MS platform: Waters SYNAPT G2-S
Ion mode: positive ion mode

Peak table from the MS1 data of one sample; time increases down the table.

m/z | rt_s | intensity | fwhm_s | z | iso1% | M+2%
475.123 | 294 | 8.5e2 | 5 | 1 | 36 | -
417.155 | 295 | 1.3e3 | 5 | 1 | 19 | -
299.092 | 295 | 8.0e2 | 9 | - | - | -
903.374 | 295 | 6.0e2 | 4 | - | - | -
233.119 | 295 | 5.5e2 | 5 | - | - | -
177.055 | 295 | 5.4e2 | 6 | - | - | -
179.106 | 295 | 3.6e2 | 5 | - | - | -
164.107 | 296 | 2.2e3 | 4 | - | - | -
479.157 | 296 | 1.3e3 | 6 | 1 | 28 | -
182.118 | 296 | 6.5e2 | 6 | - | - | -
265.156 | 296 | 4.8e2 | 7 | - | - | -
125.986 | 296 | 3.6e2 | 34 | - | - | -
150.091 | 298 | 1.5e3 | 5 | - | - | -
232.094 | 298 | 1.3e3 | 6 | - | - | -
194.117 | 298 | 8.2e2 | 7 | - | - | -
411.161 | 298 | 8.0e2 | 5 | 1 | 38 | -
153.054 | 298 | 5.7e2 | 6 | - | - | -
265.141 | 298 | 3.2e2 | 6 | - | - | -
295.102 | 299 | 9.3e2 | 4 | - | - | -
130.065 | 299 | 5.6e2 | 5 | - | - | -
191.106 | 299 | 4.7e2 | 9 | - | - | -
259.081 | 299 | 3.9e2 | 4 | - | - | -
440.248 | 300 | 2.3e3 | 5 | - | - | -
445.204 | 300 | 2.0e3 | 5 | 1 | 19 | -
251.162 | 300 | 1.0e3 | 14 | - | - | -
298.201 | 300 | 6.0e2 | 7 | - | - | -
325.144 | 300 | 5.3e2 | 8 | - | - | -
263.163 | 300 | 4.1e2 | 6 | - | - | -
235.133 | 300 | 3.1e2 | 7 | - | - | -
200.128 | 301 | 4.8e3 | 5 | 1 | 17 | -
252.123 | 301 | 1.0e3 | 5 | - | - | -
125.096 | 301 | 8.7e2 | 6 | - | - | -
154.123 | 301 | 3.7e2 | 4 | - | - | -
133.102 | 301 | 3.2e2 | 10 | - | - | -
396.238 | 302 | 2.9e3 | 6 | 1 | 23 | -
209.117 | 302 | 1.3e3 | 8 | - | - | -
144.992 | 302 | 8.0e2 | 37 | - | - | -
222.110 | 302 | 7.4e2 | 5 | - | - | -
298.107 | 302 | 4.2e2 | 5 | - | - | -
238.075 | 302 | 3.6e2 | 4 | - | - | -
411.191 | 303 | 6.9e3 | 5 | 1 | 21 | -
291.131 | 303 | 6.3e2 | 4 | - | - | -
433.173 | 304 | 5.1e3 | 5 | 1 | 21 | -
342.227 | 304 | 1.8e3 | 4 | - | - | -
237.149 | 304 | 1.5e3 | 5 | - | - | -
267.156 | 304 | 1.0e3 | 3 | - | - | -
277.141 | 304 | 8.8e2 | 5 | - | - | -
219.138 | 304 | 6.9e2 | 6 | - | - | -
444.163 | 304 | 5.0e2 | 3 | - | - | -
295.152 | 305 | 4.3e2 | 9 | - | - | -
443.195 | 306 | 2.6e3 | 7 | - | - | -
241.075 | 306 | 2.5e3 | 9 | - | - | -
301.107 | 306 | 1.3e3 | 8 | - | - | -
247.092 | 306 | 1.1e3 | 5 | - | - | -
225.110 | 308 | 6.5e3 | 7 | - | - | -
240.160 | 310 | 4.6e3 | 5 | - | - | -
271.097 | 311 | 2.3e3 | 4 | - | - | -
447.128 | 311 | 1.6e3 | 4 | - | - | -
285.076 | 314 | 6.9e3 | 5 | - | - | -
505.097 | 317 | 2.0e3 | 4 | - | - | -
225.110 | 321 | 3.8e3 | 5 | - | - | -
241.075 | 321 | 2.7e3 | 5 | - | - | -
591.128 | 328 | 2.1e3 | 4 | - | - | -
219.138 | 329 | 1.2e3 | 5 | - | - | -
266.139 | 331 | 1.9e3 | 6 | - | - | -
323.058 | 332 | 6.3e3 | 10 | 1 | 23 | -
339.053 | 332 | 2.0e3 | 8 | - | - | -
361.005 | 335 | 1.9e3 | 15 | - | - | -
177.164 | 336 | 3.4e3 | 9 | - | - | -
301.071 | 337 | 2.3e3 | 3 | - | - | -
133.065 | 338 | 1.2e3 | 7 | - | - | -
107.049 | 338 | 1.0e3 | 9 | - | - | -
219.138 | 338 | 8.3e2 | 9 | - | - | -
243.102 | 341 | 4.2e3 | 11 | - | - | -
123.044 | 341 | 3.4e3 | 17 | - | - | -
133.101 | 341 | 8.7e2 | 8 | - | - | -
266.137 | 343 | 4.1e3 | 6 | - | - | -
263.164 | 343 | 1.2e3 | 4 | - | - | -
221.154 | 344 | 1.4e3 | 9 | - | - | -
279.156 | 345 | 2.4e3 | 4 | - | - | -
279.093 | 345 | 1.1e3 | 9 | - | - | -
1191.959 | 351 | 6.3e3 | 5 | - | - | -
1098.429 | 351 | 5.8e3 | 8 | - | - | -
984.284 | 352 | 5.8e3 | 7 | - | - | -
1098.544 | 352 | 5.2e3 | 11 | - | - | -
1121.017 | 352 | 4.3e3 | 4 | - | - | -
1176.708 | 353 | 7.0e3 | 8 | - | - | -
1046.681 | 353 | 6.4e3 | 7 | - | - | -
1107.899 | 353 | 6.1e3 | 7 | - | - | -
1192.395 | 353 | 5.7e3 | 7 | - | - | -
1049.244 | 353 | 5.4e3 | 5 | - | - | -
1178.460 | 353 | 5.1e3 | 7 | - | - | -
1046.127 | 353 | 5.0e3 | 7 | - | - | -
1106.549 | 354 | 6.9e3 | 5 | - | - | -
936.013 | 354 | 6.6e3 | 7 | - | - | -
1041.075 | 354 | 6.6e3 | 5 | - | - | -
1168.326 | 354 | 6.4e3 | 5 | - | - | -
891.013 | 354 | 5.9e3 | 7 | - | - | -
1175.457 | 354 | 5.8e3 | 7 | - | - | -
1177.332 | 354 | 5.2e3 | 8 | - | - | -
